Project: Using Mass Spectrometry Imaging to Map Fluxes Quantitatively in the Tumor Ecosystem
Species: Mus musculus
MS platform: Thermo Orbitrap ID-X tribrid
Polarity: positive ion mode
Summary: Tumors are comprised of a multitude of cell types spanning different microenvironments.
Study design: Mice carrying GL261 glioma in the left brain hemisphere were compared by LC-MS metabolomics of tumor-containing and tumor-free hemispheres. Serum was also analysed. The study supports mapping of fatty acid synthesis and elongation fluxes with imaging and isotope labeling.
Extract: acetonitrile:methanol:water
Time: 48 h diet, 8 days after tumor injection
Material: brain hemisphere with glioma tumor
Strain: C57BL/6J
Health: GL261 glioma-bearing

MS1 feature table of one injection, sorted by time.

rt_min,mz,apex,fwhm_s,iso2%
14.63,151.096,2.8e3,14,-
14.63,156.102,2.3e3,94,-
14.63,180.102,2.2e3,50,-
14.63,115.050,1.4e3,16,-
14.63,652.765,1.4e3,18,-
14.63,277.179,1.4e3,8,-
14.63,816.736,1.3e3,16,-
14.67,74.096,2.0e4,26,-
14.67,170.118,5.1e3,44,-
14.67,75.100,3.6e3,32,-
14.67,166.086,2.5e3,74,-
14.70,121.966,4.5e4,34,-
14.70,121.086,9.6e3,46,-
14.70,120.024,7.3e3,14,-
14.70,157.028,6.1e3,20,-
14.70,116.071,5.2e3,40,-
14.70,147.113,4.4e3,34,-
14.70,159.113,3.6e3,93,-
14.70,110.071,3.5e3,64,-
14.70,105.954,3.3e3,40,-
14.70,728.822,3.2e3,12,-
14.70,164.067,3.1e3,66,-
14.70,152.057,2.6e3,24,-
14.70,193.143,2.2e3,30,-
14.70,377.936,2.2e3,111,-
14.70,166.097,2.1e3,52,-
14.70,108.081,1.5e3,14,-
14.70,237.911,1.5e3,48,-
14.70,551.885,1.4e3,20,-
14.70,120.056,1.4e3,36,-
14.73,193.998,4.6e4,83,-
14.73,572.863,1.8e4,125,-
14.73,112.051,9.7e3,10,-
14.73,91.029,9.0e3,48,-
14.73,103.956,8.0e3,26,-
14.73,158.154,6.6e3,10,-
14.73,83.060,6.5e3,10,-
14.73,103.075,6.0e3,24,-
14.73,139.123,5.3e3,36,-
14.73,111.055,4.9e3,24,-
14.73,134.012,4.6e3,10,-
14.73,102.055,4.4e3,40,-
14.73,173.081,4.1e3,36,-
14.73,96.044,4.1e3,22,-
14.73,91.054,3.9e3,32,-
14.73,114.055,3.5e3,34,-
14.73,188.070,3.2e3,22,-
14.73,110.060,3.2e3,48,-
14.73,151.096,2.9e3,10,-
14.73,198.001,2.7e3,20,-
14.73,123.040,2.7e3,28,-
14.73,124.059,2.3e3,14,-
14.73,78.009,2.3e3,10,-
14.73,97.065,2.0e3,99,-
14.73,880.827,2.0e3,24,-
14.73,104.107,1.9e3,20,-
14.73,178.123,1.5e3,54,-
14.73,109.101,1.3e3,48,-
14.73,318.899,1.2e3,22,-
14.77,191.091,7.6e3,42,-
14.77,792.759,2.2e3,12,-
14.77,224.164,1.9e3,38,-
14.77,314.927,1.6e3,16,-
14.77,112.039,1.2e3,16,-
14.80,146.980,6.3e4,34,-
14.80,212.092,4.9e4,24,4
14.80,74.096,3.0e4,12,-
14.80,270.148,1.0e4,96,-
14.80,220.932,5.5e3,70,-
14.80,396.891,3.4e3,36,-
14.80,120.066,2.1e3,81,-
14.83,123.055,4.5e4,28,-
14.83,352.928,1.7e4,48,-
14.83,130.159,1.5e4,34,-
14.83,161.050,9.3e3,12,-
14.83,88.076,8.0e3,34,-
14.83,158.154,7.9e3,30,-
14.83,83.060,6.8e3,16,-
14.83,130.967,6.5e3,22,-
14.83,120.024,6.5e3,28,-
14.83,98.983,6.4e3,72,-
14.83,113.071,5.9e3,20,-
14.83,99.055,5.2e3,40,-
14.83,206.154,4.8e3,24,-
14.83,147.113,4.4e3,26,-
14.83,130.050,3.9e3,16,-
14.83,159.113,3.6e3,36,-
14.83,127.087,3.1e3,22,-
14.83,127.050,3.1e3,42,-
14.83,152.082,2.9e3,12,-
14.83,500.830,2.2e3,58,-
14.83,101.071,2.2e3,98,-
14.83,140.082,1.9e3,52,-
14.83,416.865,1.9e3,16,-
14.83,592.825,1.6e3,28,-
14.83,102.013,1.5e3,14,-
14.83,258.978,1.5e3,24,-
14.83,164.007,1.5e3,12,-
14.83,209.117,1.4e3,12,-
14.83,137.065,1.3e3,20,-
14.87,86.060,9.0e3,64,-
14.87,113.107,4.8e3,8,-
14.87,202.924,4.7e3,10,-
14.87,145.985,4.7e3,8,-
14.87,134.012,3.9e3,14,-
14.87,199.987,3.1e3,76,-
14.87,124.087,1.9e3,34,-
14.87,106.086,1.9e3,40,-
14.87,197.117,1.7e3,16,-
14.87,395.891,1.6e3,42,-
14.87,208.133,1.3e3,10,-
14.90,146.980,6.0e4,10,-
14.90,89.060,5.2e3,12,-
14.90,102.055,5.1e3,12,-
14.90,163.133,5.0e3,44,-
14.90,141.051,4.9e3,18,-
14.90,130.086,4.1e3,40,-
14.90,111.092,3.8e3,22,-
14.90,115.087,3.7e3,50,-
14.90,109.076,3.3e3,32,-
14.90,148.060,2.6e3,46,-
14.90,105.033,2.0e3,85,-
14.90,140.107,1.6e3,46,-
14.90,204.088,1.4e3,8,-
14.90,128.107,1.1e3,14,-
14.93,171.113,3.8e4,42,-
14.93,103.075,6.0e3,16,-
14.93,173.081,5.0e3,18,-
14.93,105.954,3.6e3,38,-
14.93,142.086,2.8e3,48,-
14.93,183.101,2.1e3,52,-
14.93,102.091,2.1e3,77,-
14.93,383.217,1.9e3,62,-
14.93,375.921,1.8e3,10,-
14.93,594.831,1.7e3,115,-
14.93,770.762,1.5e3,36,-
14.93,658.783,1.4e3,16,-
14.93,612.797,1.4e3,18,-
14.93,636.788,1.4e3,12,-
14.93,137.096,1.3e3,36,-
14.93,594.813,1.2e3,14,-
14.97,552.845,1.7e4,117,-
14.97,177.975,1.1e4,32,-
14.97,139.123,6.6e3,12,-
14.97,596.821,6.4e3,117,-
14.97,704.863,6.2e3,115,-
14.97,80.049,5.7e3,28,-
14.97,95.060,5.3e3,24,-
14.97,139.018,5.3e3,42,-
14.97,353.939,5.0e3,81,-
14.97,125.071,4.9e3,74,-
14.97,126.055,4.7e3,18,-
14.97,100.112,3.4e3,56,-
14.97,162.009,3.2e3,48,-
14.97,435.930,2.9e3,74,-
14.97,259.962,1.7e3,30,-
14.97,180.102,1.7e3,26,-
14.97,259.117,1.6e3,10,-
14.97,120.056,1.5e3,10,-
14.97,112.087,1.2e3,28,-
15.00,79.042,1.3e4,60,-
15.00,195.123,5.1e3,95,-
15.00,75.100,3.4e3,18,-
15.00,200.957,2.8e3,74,-
15.00,78.009,2.0e3,16,-
15.00,276.892,1.4e3,18,-
15.03,233.915,8.6e3,44,-
15.03,114.091,8.1e3,12,-
15.03,145.986,5.5e3,55,-
15.03,111.055,4.7e3,18,-
15.03,96.044,4.7e3,18,-
15.03,152.082,3.7e3,12,-
15.03,109.076,3.4e3,28,-
15.03,86.096,3.4e3,20,-
15.03,98.060,2.4e3,44,-
15.03,456.854,2.1e3,64,-
15.03,118.123,1.2e3,54,-
15.07,213.073,6.3e3,105,-
15.07,151.061,4.3e3,83,-
15.07,118.065,3.2e3,26,-
15.07,70.065,1.6e3,44,-
15.10,74.096,3.4e4,26,-
15.10,173.478,1.0e4,38,-
15.10,277.972,6.2e3,34,-
15.10,139.123,5.4e3,16,-
15.10,97.991,4.1e3,30,-
15.10,374.910,3.6e3,36,-
15.10,130.050,3.3e3,8,-
15.10,456.909,2.2e3,59,-
15.10,313.175,1.7e3,50,-
15.10,242.913,1.5e3,12,-
15.10,95.996,1.1e3,18,-
15.13,86.060,8.3e3,42,-
15.13,114.091,8.0e3,12,-
15.13,89.060,6.9e3,26,-
15.13,128.953,5.7e3,24,-
15.13,72.081,5.7e3,30,-
15.13,111.055,5.5e3,14,-
15.13,173.081,4.8e3,18,-
15.13,141.051,4.8e3,10,-
